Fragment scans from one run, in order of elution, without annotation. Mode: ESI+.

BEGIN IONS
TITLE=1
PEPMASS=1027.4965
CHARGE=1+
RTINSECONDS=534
71.062 40
73.078 21
85.041 22
103.065 44
131.060 16
141.067 18
169.062 100
171.127 96
199.122 83
243.089 33
243.102 30
257.130 21
261.112 28
267.148 20
285.124 21
303.135 23
337.159 21
357.147 36
END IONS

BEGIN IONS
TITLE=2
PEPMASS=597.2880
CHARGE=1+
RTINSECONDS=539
145.906 4
163.073 6
165.844 4
177.088 69
177.903 4
193.208 4
207.099 21
209.114 4
221.164 6
253.140 6
283.151 6
294.269 4
373.241 4
396.814 4
551.246 44
556.142 4
569.256 5
597.288 100
END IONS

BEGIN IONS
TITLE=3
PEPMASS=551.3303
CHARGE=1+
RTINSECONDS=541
81.070 4
83.086 3
151.072 3
163.073 11
165.088 6
177.088 100
179.104 11
191.104 3
193.119 18
207.099 10
223.130 35
253.140 6
265.060 9
283.150 3
343.087 5
445.292 4
536.973 3
551.329 22
END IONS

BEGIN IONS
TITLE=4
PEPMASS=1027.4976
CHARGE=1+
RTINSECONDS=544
71.062 22
73.078 18
85.041 20
103.065 49
141.067 21
149.083 15
169.062 73
171.127 100
199.122 72
243.088 27
243.101 25
257.130 20
261.112 27
285.124 18
299.187 14
303.134 31
433.188 14
447.181 28
END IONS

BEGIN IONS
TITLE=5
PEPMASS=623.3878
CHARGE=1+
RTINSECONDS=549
107.086 5
163.073 6
177.088 61
207.099 100
225.160 5
265.705 6
279.131 31
283.151 25
303.263 5
337.159 10
409.180 5
419.252 8
483.343 24
485.249 6
488.241 6
519.279 7
571.972 5
623.388 62
END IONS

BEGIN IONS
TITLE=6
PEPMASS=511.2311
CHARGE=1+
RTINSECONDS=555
115.075 4
142.938 100
177.088 13
253.140 4
391.282 20
511.231 8
END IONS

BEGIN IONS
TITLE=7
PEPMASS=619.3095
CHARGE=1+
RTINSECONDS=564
129.065 4
163.072 17
167.798 4
177.088 99
187.203 4
207.099 37
221.924 4
239.125 6
260.817 4
283.151 4
293.208 100
408.286 4
460.360 4
480.176 4
507.160 4
555.799 4
577.118 4
619.309 34
END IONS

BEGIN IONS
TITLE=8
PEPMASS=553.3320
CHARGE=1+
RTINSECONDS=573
89.906 5
91.927 6
163.073 8
177.088 31
183.063 5
202.955 5
207.099 7
267.710 5
335.342 5
356.927 4
381.186 35
400.379 5
407.131 5
424.112 5
436.130 5
451.862 5
519.948 5
553.332 100
END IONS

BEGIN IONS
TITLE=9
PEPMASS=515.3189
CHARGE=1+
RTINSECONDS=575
187.075 11
201.091 18
215.070 21
229.086 66
235.097 17
247.096 15
257.081 90
261.112 21
275.128 47
285.075 20
285.112 16
289.107 23
303.122 100
321.170 24
331.117 52
349.165 22
377.160 40
515.319 37
END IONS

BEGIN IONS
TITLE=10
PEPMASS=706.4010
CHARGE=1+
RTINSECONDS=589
135.080 9
269.081 8
311.090 11
315.122 12
329.138 26
357.133 100
367.118 9
375.180 9
385.129 46
385.165 9
389.159 10
397.880 8
403.139 11
403.175 99
431.170 83
431.207 9
449.217 12
477.212 71
END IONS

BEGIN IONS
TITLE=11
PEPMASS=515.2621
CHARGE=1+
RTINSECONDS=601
89.060 9
142.938 13
146.914 6
147.112 7
164.920 6
165.088 7
177.088 7
178.018 6
209.952 6
259.172 9
259.921 6
265.845 6
276.129 6
335.224 7
339.216 6
347.377 8
395.313 11
515.262 100
END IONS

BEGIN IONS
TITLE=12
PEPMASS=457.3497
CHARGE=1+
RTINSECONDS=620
69.070 1
89.060 1
91.927 1
171.005 5
173.133 1
183.136 2
189.016 4
267.138 1
315.156 22
331.152 3
358.955 1
411.324 1
457.350 100
END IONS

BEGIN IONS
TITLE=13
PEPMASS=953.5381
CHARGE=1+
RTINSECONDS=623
177.088 62
207.099 100
237.109 3
253.141 11
283.151 51
301.161 6
329.193 4
651.330 3
END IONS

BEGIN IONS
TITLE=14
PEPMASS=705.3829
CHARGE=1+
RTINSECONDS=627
89.060 8
142.939 20
177.089 9
210.999 4
238.990 5
268.945 4
292.849 5
315.809 5
335.219 17
355.225 5
405.338 4
408.969 4
479.421 4
493.655 5
542.993 5
585.435 20
633.471 7
705.384 100
END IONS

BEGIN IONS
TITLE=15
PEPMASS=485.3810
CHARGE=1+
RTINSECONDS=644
59.050 4
83.049 4
139.937 2
145.903 2
166.817 3
167.999 2
177.089 4
181.869 2
189.185 2
235.074 2
247.076 2
256.935 2
278.258 2
406.023 2
437.940 3
457.992 3
471.974 2
485.382 100
END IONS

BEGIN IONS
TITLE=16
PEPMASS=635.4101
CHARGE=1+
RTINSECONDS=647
177.089 77
207.099 100
253.141 2
283.151 45
329.193 2
END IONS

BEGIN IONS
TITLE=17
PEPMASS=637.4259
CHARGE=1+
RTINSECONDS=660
177.089 73
207.099 100
253.141 3
283.151 37
301.162 4
337.160 2
END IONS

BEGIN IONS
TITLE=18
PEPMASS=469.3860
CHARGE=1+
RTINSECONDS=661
130.920 7
168.916 7
173.106 8
179.842 7
193.880 7
265.815 7
268.983 8
272.976 6
325.678 8
330.236 7
341.173 7
346.999 8
350.295 7
376.861 7
382.743 7
450.504 7
463.419 7
469.387 100
END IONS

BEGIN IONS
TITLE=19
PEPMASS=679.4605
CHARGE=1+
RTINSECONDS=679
97.101 8
123.999 8
147.883 9
165.906 8
184.960 9
188.020 8
193.884 10
241.103 8
338.838 8
374.265 8
405.400 8
414.134 8
467.659 8
473.290 8
563.569 8
595.504 9
631.642 8
679.461 100
END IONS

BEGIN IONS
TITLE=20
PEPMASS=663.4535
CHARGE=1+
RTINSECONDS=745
57.070 12
147.117 3
327.078 9
383.142 23
439.204 51
495.266 100
551.329 18
END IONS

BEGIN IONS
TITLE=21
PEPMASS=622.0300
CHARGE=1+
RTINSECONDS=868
58.029 8
106.142 8
136.924 8
231.735 8
280.212 8
289.942 12
312.836 8
351.960 8
360.931 8
392.832 8
393.970 25
398.344 9
477.989 9
540.005 15
552.334 9
571.493 9
593.328 8
622.029 100
END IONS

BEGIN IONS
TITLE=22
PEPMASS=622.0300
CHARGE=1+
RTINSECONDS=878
65.089 7
91.927 7
290.926 7
342.009 7
351.960 13
378.395 7
402.469 7
436.746 9
436.946 8
463.806 8
477.987 10
498.151 7
522.545 7
527.275 8
540.005 44
558.016 8
580.471 8
622.029 100
END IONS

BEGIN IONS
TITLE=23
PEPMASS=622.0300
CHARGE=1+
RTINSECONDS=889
122.090 7
125.991 11
129.839 7
211.264 8
259.917 7
287.947 7
289.942 8
331.953 13
340.052 7
341.383 7
355.984 8
371.968 8
416.474 9
456.987 7
478.283 7
521.272 9
540.006 48
622.029 100
END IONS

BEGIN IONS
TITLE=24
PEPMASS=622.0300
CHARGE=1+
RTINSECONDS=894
109.063 7
125.991 11
189.965 7
204.974 10
221.227 8
243.309 7
255.810 8
277.932 8
330.710 8
331.953 9
332.359 7
415.403 7
465.324 8
477.988 15
520.740 8
524.423 7
540.005 42
622.029 100
END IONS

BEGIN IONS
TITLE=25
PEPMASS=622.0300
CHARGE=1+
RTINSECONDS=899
123.856 8
130.952 8
136.956 8
191.128 8
239.268 8
289.942 10
325.790 8
338.304 8
361.927 8
381.349 8
455.987 12
477.989 13
503.365 8
540.005 15
555.318 8
593.187 9
610.180 10
622.029 100
END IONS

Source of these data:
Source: Methylobacter tundripaludum
MS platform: Q-Exactive
Preparation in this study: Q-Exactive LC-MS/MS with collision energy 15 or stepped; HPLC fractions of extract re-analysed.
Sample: genotype: wild type; treatment: 15N-labelled nitrogen source
Study: Methylobacter Natural Product Discovery
Tags: Natural Products, Mass spectrometry, MS/MS, Discovery
